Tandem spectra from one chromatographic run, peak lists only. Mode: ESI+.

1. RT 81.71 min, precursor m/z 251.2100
124.110,"16"
133.064,"5"
139.120,"11"
153.161,"7"
154.133,"100"
179.153,"19"
180.110,"10"
191.133,"14"
192.140,"3"
194.159,"25"
195.173,"3"
209.115,"5"
233.199,"23"
234.246,"18"

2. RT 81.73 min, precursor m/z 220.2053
137.183,"11"
150.123,"7"
160.076,"100"
161.075,"12"
162.163,"8"
163.077,"48"
165.161,"8"
175.061,"7"
177.223,"12"
179.128,"15"
185.163,"8"
191.166,"11"
192.111,"6"
202.200,"55"

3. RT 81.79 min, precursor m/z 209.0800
109.044,"3"
138.169,"3"
139.129,"5"
149.037,"80"
151.151,"9"
152.108,"29"
163.181,"3"
165.154,"3"
167.034,"45"
167.840,"5"
181.162,"7"
189.948,"5"
191.094,"100"
192.107,"9"

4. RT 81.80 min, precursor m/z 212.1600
108.016,"8"
113.087,"27"
126.107,"47"
137.176,"8"
139.144,"31"
152.081,"44"
153.160,"50"
154.171,"100"
155.157,"84"
168.153,"21"
170.166,"15"
180.168,"14"
184.225,"9"
194.151,"68"

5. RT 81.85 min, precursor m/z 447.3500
99.129,"16"
141.104,"67"
149.024,"6"
235.150,"7"
287.692,"4"
289.141,"100"
307.194,"29"
387.319,"4"
389.359,"10"
403.125,"5"
411.418,"3"
428.866,"3"
430.388,"6"
431.225,"21"

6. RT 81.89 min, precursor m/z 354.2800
103.082,"100"
118.113,"35"
175.099,"67"
294.231,"2"
296.201,"1"
312.268,"1"
318.313,"1"
335.339,"2"
336.399,"11"
337.291,"37"

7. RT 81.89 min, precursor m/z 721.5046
95.085,"4"
112.025,"3"
162.826,"3"
184.073,"100"
185.076,"6"
191.961,"3"
262.735,"3"
297.329,"3"
401.393,"3"
442.333,"3"
490.514,"3"
633.434,"3"
703.799,"3"

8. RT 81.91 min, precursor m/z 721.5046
184.131,"30"
580.786,"17"
595.584,"40"
597.692,"34"
636.378,"17"
661.496,"58"
662.646,"20"
663.643,"27"
677.686,"15"
685.717,"27"
686.682,"16"
702.960,"60"
703.805,"100"
704.516,"38"

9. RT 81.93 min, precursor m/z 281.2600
141.147,"7"
151.135,"7"
181.217,"45"
182.209,"31"
197.140,"6"
206.166,"19"
207.143,"42"
221.221,"15"
223.274,"10"
224.241,"55"
235.175,"7"
238.278,"34"
263.271,"100"
264.289,"37"

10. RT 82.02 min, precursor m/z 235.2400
98.070,"2"
118.113,"100"
136.105,"6"
138.101,"21"
153.108,"5"
165.087,"3"
175.078,"6"
177.149,"2"
178.142,"21"
189.186,"2"
192.206,"3"
193.058,"13"
217.140,"12"
218.166,"5"

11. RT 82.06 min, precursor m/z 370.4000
132.034,"13"
134.132,"15"
195.108,"23"
239.223,"16"
240.260,"14"
285.120,"52"
300.230,"15"
310.162,"68"
312.198,"21"
327.203,"15"
328.118,"39"
329.046,"76"
334.319,"15"
353.369,"100"

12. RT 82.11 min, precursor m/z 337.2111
179.080,"16"
223.217,"10"
225.272,"10"
238.256,"19"
253.051,"8"
265.305,"8"
277.259,"26"
279.158,"14"
280.187,"9"
291.269,"17"
294.285,"8"
295.215,"12"
301.316,"16"
319.286,"100"

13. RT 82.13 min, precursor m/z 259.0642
145.115,"6"
162.180,"100"
162.810,"7"
169.184,"10"
173.202,"6"
198.194,"52"
200.205,"20"
200.991,"13"
202.128,"34"
215.234,"36"
216.209,"8"
218.257,"10"
229.179,"33"
241.238,"93"

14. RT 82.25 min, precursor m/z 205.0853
104.009,"6"
121.158,"14"
144.152,"3"
145.892,"15"
146.969,"6"
148.171,"10"
148.996,"100"
161.161,"5"
163.160,"66"
164.075,"20"
177.211,"25"
182.008,"6"
187.239,"41"
188.206,"15"

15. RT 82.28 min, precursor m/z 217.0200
111.150,"11"
140.976,"7"
147.160,"4"
149.142,"2"
156.112,"36"
157.163,"100"
158.128,"37"
159.155,"12"
160.009,"2"
173.225,"23"
176.182,"41"
185.175,"9"
189.181,"8"
199.216,"63"

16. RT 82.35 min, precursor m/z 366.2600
154.085,"15"
212.193,"13"
225.202,"8"
235.205,"8"
266.191,"10"
279.219,"12"
284.329,"7"
294.234,"19"
306.126,"27"
307.168,"17"
320.249,"11"
324.303,"17"
348.288,"100"
349.321,"59"

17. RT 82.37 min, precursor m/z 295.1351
138.149,"5"
140.156,"15"
178.200,"7"
180.202,"20"
181.199,"25"
182.129,"9"
196.237,"28"
197.061,"10"
235.243,"8"
237.260,"11"
238.265,"100"
239.181,"6"
277.326,"61"
278.303,"37"

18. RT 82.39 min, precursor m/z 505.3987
283.215,"5"
361.312,"5"
417.347,"9"
420.032,"11"
421.721,"6"
445.382,"22"
446.340,"7"
447.211,"17"
459.556,"9"
463.447,"7"
469.550,"12"
487.470,"100"
488.411,"27"
497.070,"22"

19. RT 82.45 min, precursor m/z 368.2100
132.114,"100"
241.185,"2"
270.334,"1"
308.199,"5"
309.265,"1"
310.169,"3"
311.308,"1"
324.259,"1"
325.724,"2"
332.305,"2"
340.385,"3"
350.349,"15"
351.372,"7"

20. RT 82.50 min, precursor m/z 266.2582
127.104,"9"
151.142,"7"
152.134,"17"
154.184,"20"
166.141,"48"
167.171,"60"
169.140,"7"
180.183,"100"
194.219,"55"
208.195,"20"
209.153,"73"
209.936,"5"
248.175,"18"
249.277,"9"

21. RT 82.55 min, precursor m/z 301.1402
198.203,"17"
241.148,"100"
244.214,"31"
246.101,"20"
249.177,"18"
254.254,"19"
255.219,"38"
259.120,"56"
263.790,"17"
265.239,"42"
269.214,"51"
282.689,"48"
284.263,"74"
285.035,"20"

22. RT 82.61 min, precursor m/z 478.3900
95.085,"5"
102.127,"4"
109.100,"4"
167.993,"5"
263.900,"19"
281.911,"10"
304.904,"15"
322.914,"41"
359.835,"4"
360.838,"60"
418.856,"12"
419.852,"100"
437.861,"4"
478.384,"6"

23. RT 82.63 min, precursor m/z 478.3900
360.323,"7"
374.332,"9"
393.202,"27"
417.668,"12"
418.333,"25"
419.371,"24"
420.493,"15"
438.447,"7"
443.413,"10"
451.476,"7"
459.555,"25"
460.459,"100"
461.349,"75"
469.862,"9"

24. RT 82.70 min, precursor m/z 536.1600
149.045,"35"
167.055,"15"
221.084,"8"
223.063,"8"
281.050,"46"
299.061,"100"
320.919,"9"
344.976,"12"
359.027,"13"
415.035,"52"
417.856,"27"
451.862,"8"
476.869,"59"
503.106,"8"

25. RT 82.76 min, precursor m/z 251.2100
117.112,"3"
124.150,"14"
139.153,"13"
154.156,"100"
179.219,"15"
180.174,"9"
193.237,"8"
194.231,"24"
195.163,"7"
209.235,"3"
215.180,"3"
223.237,"4"
233.220,"31"
234.285,"18"

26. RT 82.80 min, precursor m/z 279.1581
149.016,"16"
149.818,"1"
205.031,"100"
207.258,"2"
222.265,"1"
236.232,"1"
261.269,"2"

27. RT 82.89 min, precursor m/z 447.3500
99.085,"18"
141.047,"57"
148.949,"7"
235.145,"6"
287.754,"3"
289.110,"100"
307.174,"39"
362.150,"5"
363.160,"4"
387.284,"5"
389.264,"4"
429.360,"24"
430.366,"8"
431.165,"24"

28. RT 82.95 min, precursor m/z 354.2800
103.054,"100"
118.079,"33"
119.107,"2"
175.087,"63"
267.041,"1"
294.318,"3"
295.159,"1"
296.127,"1"
312.376,"1"
319.341,"1"
335.258,"2"
336.334,"13"
337.231,"34"

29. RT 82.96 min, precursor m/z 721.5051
146.981,"4"
149.135,"3"
183.066,"3"
184.073,"100"
185.076,"6"
195.084,"3"
203.852,"3"
239.859,"3"
296.955,"3"
369.708,"3"
406.685,"3"
469.190,"5"
595.330,"4"
679.086,"3"

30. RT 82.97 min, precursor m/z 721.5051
184.013,"47"
465.477,"19"
533.408,"29"
595.440,"67"
636.048,"37"
637.115,"25"
661.432,"46"
662.249,"25"
663.738,"32"
676.700,"18"
685.158,"26"
702.855,"64"
703.646,"100"
704.724,"91"

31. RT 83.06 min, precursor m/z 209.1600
103.048,"3"
110.149,"2"
138.017,"2"
148.997,"63"
150.009,"4"
151.194,"6"
152.084,"24"
163.161,"6"
166.041,"4"
167.013,"38"
168.075,"2"
181.214,"2"
191.012,"100"
192.110,"7"

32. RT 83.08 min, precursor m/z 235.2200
118.140,"100"
132.114,"7"
136.173,"3"
138.115,"21"
153.129,"4"
174.087,"1"
175.125,"7"
178.177,"23"
179.044,"2"
192.199,"2"
193.115,"14"
207.236,"2"
217.238,"8"
218.224,"3"

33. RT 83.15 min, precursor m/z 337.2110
137.148,"6"
151.160,"5"
179.053,"6"
207.153,"6"
225.243,"5"
238.240,"10"
253.084,"7"
265.236,"7"
277.236,"25"
279.134,"12"
295.286,"7"
301.335,"11"
319.285,"100"
320.211,"10"

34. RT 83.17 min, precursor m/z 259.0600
162.163,"100"
185.150,"50"
198.228,"26"
199.244,"46"
200.246,"15"
202.061,"30"
203.105,"13"
213.141,"13"
217.233,"20"
227.227,"12"
229.237,"16"
231.252,"13"
241.299,"36"
242.228,"21"

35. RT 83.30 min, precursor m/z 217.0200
111.044,"1"
112.076,"1"
114.091,"1"
155.070,"6"
156.101,"1"
157.096,"1"
157.934,"5"
158.012,"2"
158.947,"6"
173.081,"3"
174.971,"1"
175.111,"1"
175.985,"1"
217.018,"100"

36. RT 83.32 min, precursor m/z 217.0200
112.074,"5"
116.147,"4"
142.131,"4"
143.056,"9"
155.137,"5"
156.100,"17"
157.079,"100"
158.176,"27"
159.051,"10"
173.163,"25"
176.067,"34"
189.183,"8"
199.117,"63"
200.128,"9"

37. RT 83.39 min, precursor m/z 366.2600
154.128,"24"
240.245,"10"
266.238,"13"
294.225,"13"
303.126,"9"
306.262,"27"
307.169,"10"
308.189,"18"
309.134,"15"
320.337,"9"
324.369,"11"
330.325,"13"
348.314,"100"
349.265,"47"

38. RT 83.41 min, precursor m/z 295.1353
123.143,"5"
138.141,"5"
140.187,"20"
178.224,"6"
196.194,"26"
221.221,"4"
223.272,"5"
235.245,"7"
237.296,"11"
238.264,"100"
239.215,"6"
249.294,"6"
277.233,"46"
278.246,"32"

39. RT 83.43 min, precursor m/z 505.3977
281.075,"6"
283.068,"10"
389.335,"6"
420.285,"8"
421.099,"7"
433.507,"9"
445.414,"27"
447.379,"24"
461.374,"7"
469.435,"13"
477.353,"10"
487.456,"100"
488.485,"27"
496.744,"16"

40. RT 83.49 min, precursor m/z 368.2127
132.106,"100"
153.126,"1"
265.296,"1"
308.209,"6"
309.148,"2"
310.271,"2"
323.331,"1"
324.218,"1"
325.781,"1"
333.315,"2"
340.361,"1"
350.324,"14"
351.345,"5"

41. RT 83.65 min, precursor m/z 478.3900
95.085,"4"
102.127,"5"
107.967,"3"
109.101,"4"
123.117,"5"
167.993,"4"
263.901,"17"
281.911,"10"
304.904,"17"
322.914,"37"
360.838,"62"
378.852,"3"
418.854,"9"
419.851,"100"

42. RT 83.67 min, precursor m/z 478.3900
337.361,"7"
361.091,"10"
393.207,"19"
394.247,"8"
418.034,"19"
419.121,"16"
420.202,"28"
421.272,"10"
436.464,"14"
442.539,"7"
459.492,"25"
460.420,"100"
461.389,"54"
469.490,"10"

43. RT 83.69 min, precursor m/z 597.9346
426.389,"10"
513.174,"35"
533.545,"10"
537.692,"46"
538.557,"22"
540.378,"15"
553.516,"22"
554.514,"10"
555.435,"11"
562.898,"13"
579.693,"100"
580.575,"96"
581.560,"71"
589.477,"10"

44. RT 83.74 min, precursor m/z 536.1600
149.044,"36"
167.055,"16"
221.083,"9"
223.063,"9"
281.050,"50"
299.061,"100"
320.918,"10"
344.975,"12"
359.027,"16"
415.035,"51"
417.856,"26"
451.860,"8"
476.869,"55"
503.106,"8"

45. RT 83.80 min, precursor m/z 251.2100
124.134,"12"
134.166,"4"
139.124,"12"
154.130,"100"
175.120,"4"
178.179,"3"
179.186,"18"
180.099,"8"
191.158,"18"
192.206,"5"
194.189,"25"
209.134,"5"
233.239,"26"
234.169,"20"

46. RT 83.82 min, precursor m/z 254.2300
138.105,"33"
139.149,"24"
152.149,"19"
179.216,"14"
181.201,"18"
182.174,"31"
194.148,"16"
195.229,"13"
196.190,"60"
197.200,"43"
212.195,"14"
235.265,"34"
236.272,"100"
237.214,"31"

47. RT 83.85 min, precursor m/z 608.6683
296.369,"20"
590.806,"100"
591.814,"41"

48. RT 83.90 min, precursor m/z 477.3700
392.193,"9"
393.136,"9"
403.415,"7"
417.186,"28"
418.299,"17"
419.391,"24"
433.279,"11"
435.344,"12"
441.659,"13"
458.511,"7"
459.503,"100"
460.462,"76"
461.526,"7"
469.068,"11"

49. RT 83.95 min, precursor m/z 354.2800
103.062,"100"
118.118,"35"
119.100,"1"
175.121,"64"
269.244,"1"
294.273,"3"
296.178,"2"
310.277,"1"
312.266,"1"
318.350,"2"
319.263,"1"
335.276,"3"
336.409,"12"
337.253,"33"

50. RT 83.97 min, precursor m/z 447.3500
85.084,"13"
99.089,"15"
141.095,"61"
149.043,"6"
235.130,"10"
287.758,"4"
289.117,"100"
307.167,"35"
362.262,"3"
387.268,"6"
389.212,"8"
429.400,"27"
430.329,"7"
431.120,"25"

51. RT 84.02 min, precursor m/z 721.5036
184.125,"27"
551.985,"12"
580.685,"15"
595.556,"37"
597.660,"30"
635.869,"24"
636.987,"17"
661.443,"34"
662.384,"23"
663.898,"16"
677.672,"17"
702.783,"31"
703.758,"100"
704.746,"43"

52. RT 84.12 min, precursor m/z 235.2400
118.109,"100"
132.118,"5"
136.150,"3"
138.165,"18"
153.186,"4"
165.098,"3"
175.128,"6"
178.121,"22"
179.176,"2"
192.145,"2"
193.018,"15"
207.159,"2"
217.123,"11"
218.243,"4"

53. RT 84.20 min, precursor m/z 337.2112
179.181,"10"
197.186,"6"
251.284,"6"
252.104,"6"
263.242,"6"
277.324,"24"
278.275,"12"
279.204,"8"
293.224,"8"
295.171,"10"
301.319,"7"
309.126,"10"
319.313,"100"
320.264,"14"

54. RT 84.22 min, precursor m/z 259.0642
127.007,"13"
157.127,"12"
162.120,"100"
185.215,"93"
198.229,"43"
199.234,"61"
200.119,"28"
201.188,"15"
202.170,"12"
202.906,"14"
217.196,"58"
229.280,"33"
240.270,"16"
241.243,"84"

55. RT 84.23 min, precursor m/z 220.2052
133.143,"15"
147.130,"13"
152.138,"21"
160.135,"100"
161.119,"18"
163.180,"20"
164.186,"95"
173.929,"15"
175.941,"15"
177.181,"22"
179.151,"26"
188.196,"19"
193.047,"14"
203.176,"28"

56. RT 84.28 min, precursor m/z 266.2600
140.113,"18"
151.120,"10"
152.131,"17"
154.170,"24"
166.135,"58"
167.141,"65"
169.155,"9"
180.171,"100"
181.178,"7"
194.191,"58"
208.256,"10"
209.155,"65"
248.195,"20"
249.222,"11"

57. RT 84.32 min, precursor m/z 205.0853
105.941,"2"
135.167,"12"
145.177,"10"
149.086,"100"
163.145,"87"
163.896,"30"
187.236,"29"
188.059,"10"

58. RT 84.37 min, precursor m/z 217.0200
142.064,"6"
143.133,"7"
148.038,"7"
155.119,"23"
156.201,"17"
157.080,"100"
158.196,"27"
159.043,"8"
173.224,"25"
174.155,"12"
175.162,"21"
176.025,"35"
199.126,"47"
200.202,"9"

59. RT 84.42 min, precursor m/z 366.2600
94.949,"16"
95.084,"14"
125.070,"18"
154.120,"100"
268.299,"25"
326.061,"15"

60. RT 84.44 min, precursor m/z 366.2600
154.117,"23"
267.248,"8"
281.126,"12"
304.349,"13"
306.198,"35"
307.178,"24"
308.212,"44"
309.193,"25"
310.323,"11"
322.307,"11"
324.265,"17"
330.366,"14"
348.323,"100"
349.243,"56"

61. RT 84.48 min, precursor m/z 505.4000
281.186,"8"
283.149,"14"
393.474,"8"
417.310,"8"
421.151,"15"
445.357,"34"
446.197,"9"
447.343,"24"
461.425,"20"
462.833,"11"
477.511,"10"
487.507,"100"
488.452,"25"
497.258,"17"

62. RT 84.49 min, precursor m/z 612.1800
149.044,"13"
221.083,"20"
223.081,"9"
239.094,"16"
281.050,"7"
285.009,"10"
287.005,"8"
299.061,"13"
301.057,"11"
355.069,"61"
356.069,"34"
357.066,"100"
417.033,"12"
491.053,"6"

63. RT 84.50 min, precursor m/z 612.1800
221.049,"4"
281.105,"4"
283.108,"7"
355.127,"51"
356.091,"36"
357.080,"100"
373.135,"9"
527.209,"8"
554.410,"4"
576.584,"4"
579.238,"5"
593.713,"14"
594.530,"13"
595.362,"14"

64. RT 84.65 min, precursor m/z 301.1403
140.166,"33"
171.212,"36"
202.124,"35"
213.109,"22"
217.248,"41"
219.205,"28"
239.271,"29"
241.116,"88"
241.930,"36"
244.269,"23"
255.042,"20"
259.200,"31"
265.298,"34"
283.207,"100"

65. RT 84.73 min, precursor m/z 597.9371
512.527,"17"
513.371,"34"
525.696,"12"
535.506,"22"
537.490,"16"
538.381,"33"
539.727,"20"
540.601,"12"
554.373,"12"
563.648,"12"
579.542,"62"
580.445,"78"
581.542,"100"
588.782,"13"

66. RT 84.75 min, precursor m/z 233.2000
111.138,"8"
146.169,"4"
164.115,"6"
173.055,"100"
174.019,"13"
175.125,"12"
177.181,"22"
189.073,"7"
190.197,"11"
191.190,"4"
192.243,"11"
203.186,"4"
215.274,"45"
218.066,"50"

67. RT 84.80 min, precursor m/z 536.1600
149.044,"35"
167.055,"15"
221.083,"9"
223.063,"8"
281.050,"48"
299.061,"100"
320.919,"8"
344.975,"15"
359.027,"13"
415.035,"52"
417.856,"25"
451.861,"7"
476.869,"51"
503.107,"8"

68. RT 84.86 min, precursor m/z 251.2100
98.117,"6"
138.114,"5"
139.119,"12"
153.158,"12"
154.132,"100"
179.157,"18"
180.125,"8"
191.147,"17"
193.160,"9"
194.148,"26"
195.232,"4"
209.141,"5"
233.220,"29"
234.160,"17"

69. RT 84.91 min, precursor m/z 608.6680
296.354,"19"
590.814,"100"
591.772,"41"

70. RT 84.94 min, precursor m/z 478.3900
95.085,"3"
107.967,"3"
109.101,"5"
123.116,"4"
167.993,"6"
263.901,"13"
281.912,"10"
304.903,"14"
322.913,"40"
359.836,"3"
360.837,"56"
418.854,"7"
419.851,"100"
437.856,"3"

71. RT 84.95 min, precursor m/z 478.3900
337.369,"12"
360.818,"9"
376.287,"8"
393.134,"14"
418.173,"23"
419.222,"26"
420.253,"29"
421.370,"10"
436.081,"18"
442.227,"14"
459.516,"10"
460.425,"100"
461.364,"51"
462.293,"8"

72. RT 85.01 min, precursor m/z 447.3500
109.100,"7"
133.982,"6"
149.023,"100"
167.209,"6"
235.141,"16"
317.693,"6"
361.024,"12"
365.335,"5"
372.080,"7"
389.704,"5"

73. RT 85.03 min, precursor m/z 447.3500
85.084,"17"
99.089,"13"
141.092,"63"
148.983,"6"
235.177,"5"
286.902,"3"
289.074,"100"
307.172,"29"
387.292,"7"
389.253,"4"
403.251,"3"
405.266,"4"
429.426,"21"
430.894,"35"

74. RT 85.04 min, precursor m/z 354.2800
87.099,"1"
103.069,"100"
118.084,"38"
163.082,"1"
175.062,"66"
267.111,"1"
294.246,"2"
295.189,"1"
318.194,"1"
336.299,"9"
337.229,"35"

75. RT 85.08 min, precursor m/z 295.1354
140.098,"19"
180.211,"20"
181.164,"21"
182.220,"8"
183.177,"9"
195.237,"10"
196.200,"40"
220.281,"10"
223.218,"8"
235.138,"15"
237.275,"9"
238.197,"100"
277.201,"77"
278.209,"49"

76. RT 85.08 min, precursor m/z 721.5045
105.086,"2"
123.082,"3"
155.016,"3"
167.116,"3"
184.073,"100"
185.077,"9"
268.253,"3"
311.787,"3"
328.857,"3"
334.242,"3"
351.000,"3"
419.837,"3"
595.336,"4"
624.612,"3"

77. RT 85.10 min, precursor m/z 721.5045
184.030,"38"
595.400,"37"
597.626,"12"
636.428,"35"
637.330,"13"
661.514,"38"
663.563,"34"
664.648,"14"
675.431,"17"
677.493,"20"
702.750,"32"
703.750,"100"
704.781,"61"
712.155,"18"

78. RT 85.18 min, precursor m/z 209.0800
103.083,"2"
121.130,"4"
135.154,"1"
138.140,"4"
140.110,"2"
149.024,"79"
150.097,"3"
152.134,"23"
153.134,"2"
167.036,"40"
167.973,"3"
180.176,"2"
191.083,"100"
192.143,"10"

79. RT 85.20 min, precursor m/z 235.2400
118.125,"100"
132.083,"9"
136.077,"4"
138.101,"19"
153.192,"8"
165.106,"2"
175.109,"7"
176.094,"2"
178.135,"24"
178.981,"1"
189.188,"2"
193.046,"15"
217.245,"11"
218.111,"4"

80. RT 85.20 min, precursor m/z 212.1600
97.087,"10"
100.120,"35"
126.060,"79"
128.142,"8"
138.176,"13"
140.064,"94"
152.195,"32"
153.132,"74"
155.151,"100"
155.851,"9"
168.104,"10"
170.193,"42"
194.176,"78"
195.199,"29"

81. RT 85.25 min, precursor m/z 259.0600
123.132,"12"
129.112,"12"
156.981,"8"
162.176,"100"
185.112,"67"
199.188,"43"
200.069,"24"
215.237,"9"
217.233,"19"
229.177,"31"
230.232,"11"
231.193,"9"
241.289,"79"
242.268,"27"

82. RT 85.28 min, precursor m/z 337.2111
137.147,"12"
179.038,"10"
192.962,"8"
249.242,"9"
252.923,"8"
265.287,"18"
277.221,"33"
279.257,"17"
291.156,"11"
294.329,"10"
295.152,"7"
301.326,"20"
319.382,"100"
320.336,"14"

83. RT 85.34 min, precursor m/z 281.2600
140.187,"10"
166.138,"11"
169.107,"10"
180.203,"22"
181.171,"55"
182.150,"40"
206.101,"18"
207.129,"41"
221.154,"23"
224.226,"54"
238.190,"41"
245.163,"17"
263.229,"100"
264.232,"57"

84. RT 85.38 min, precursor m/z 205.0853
104.088,"2"
130.086,"6"
135.072,"5"
137.184,"4"
145.189,"8"
145.997,"3"
146.956,"10"
149.055,"100"
162.087,"8"
163.191,"38"
164.151,"12"
185.160,"4"
187.226,"32"
188.204,"16"

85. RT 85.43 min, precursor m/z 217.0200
133.172,"13"
143.039,"15"
155.064,"34"
156.181,"25"
157.105,"100"
158.005,"38"
171.054,"17"
172.111,"10"
173.079,"39"
174.144,"13"
175.057,"22"
176.011,"43"
199.225,"99"
200.250,"20"

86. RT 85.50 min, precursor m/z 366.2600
154.177,"26"
267.319,"10"
281.693,"10"
294.259,"18"
305.379,"9"
306.274,"16"
307.700,"10"
309.161,"21"
321.300,"10"
322.358,"10"
324.206,"11"
331.279,"11"
348.309,"100"
349.333,"37"

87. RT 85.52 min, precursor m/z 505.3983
343.176,"14"
417.224,"12"
420.032,"25"
420.977,"15"
445.542,"16"
446.285,"17"
447.382,"29"
448.429,"9"
459.547,"13"
462.802,"11"
469.693,"12"
487.511,"100"
488.463,"18"
497.086,"19"

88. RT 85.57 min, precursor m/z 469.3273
213.160,"21"
329.265,"17"
367.404,"9"
381.042,"9"
383.978,"20"
385.145,"29"
409.368,"53"
410.358,"9"
411.363,"23"
427.387,"16"
433.329,"10"
451.441,"100"
452.481,"74"
460.750,"10"

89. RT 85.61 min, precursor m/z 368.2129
132.070,"100"
132.910,"2"
308.105,"7"
309.204,"2"
310.281,"4"
322.266,"1"
323.294,"1"
326.322,"4"
332.195,"2"
349.417,"1"
350.404,"15"
351.250,"7"

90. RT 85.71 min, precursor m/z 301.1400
175.202,"10"
199.221,"10"
227.116,"19"
239.289,"12"
241.181,"15"
242.246,"11"
243.025,"9"
244.190,"21"
255.270,"19"
259.206,"20"
265.222,"17"
273.267,"22"
282.291,"35"
283.238,"100"

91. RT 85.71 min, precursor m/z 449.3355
96.962,"43"
97.940,"38"
109.101,"82"
144.071,"53"
179.028,"100"
194.105,"39"
247.951,"44"
360.835,"43"

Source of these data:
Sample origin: Homo sapiens
Instrument: LTQ Orbitrap Velos
Time: 36 h
Material: primary human airway epithelial cells
Method: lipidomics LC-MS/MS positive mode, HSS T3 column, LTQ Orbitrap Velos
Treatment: mock infection
Title: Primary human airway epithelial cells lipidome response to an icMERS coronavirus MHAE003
